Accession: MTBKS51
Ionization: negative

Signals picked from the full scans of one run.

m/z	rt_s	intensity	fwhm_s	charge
206.969	827	9.1e0	8	-
162.834	827	8.1e0	6	-
406.259	827	8.1e0	4	-
293.171	827	1.2e1	3	-
216.851	827	1.0e1	4	-
241.800	828	3.0e0	4	-
125.930	829	2.1e1	4	-
102.936	829	1.1e1	4	-
135.895	829	7.1e0	8	-
195.853	829	7.1e0	4	-
199.807	830	9.6e0	4	-
185.860	830	3.0e0	5	-
197.810	830	1.3e1	6	-
174.825	831	1.6e1	7	-
447.233	831	5.3e0	5	-
161.874	831	5.1e0	5	-
144.921	831	1.3e1	5	-
180.869	831	1.0e1	4	-
136.887	832	2.5e1	13	-
199.852	832	2.3e1	3	-
112.987	832	1.2e1	13	-
101.932	832	1.2e1	5	-
127.876	832	1.3e1	3	-
185.860	832	3.0e0	5	-
118.931	833	1.2e1	9	-
153.873	833	8.6e0	3	-
176.830	833	6.1e0	4	-
114.937	834	1.8e1	3	-
486.282	834	1.3e1	3	-
126.929	834	6.1e0	4	-
120.904	834	4.1e0	7	-
368.965	834	3.0e0	3	-
195.811	834	1.3e1	10	-
216.858	834	1.3e1	5	-
180.862	834	1.1e1	4	-
145.935	834	5.1e0	3	-
170.835	835	3.0e1	3	-
137.006	835	2.0e1	3	-
114.933	835	1.5e1	4	-
353.192	835	1.1e1	4	-
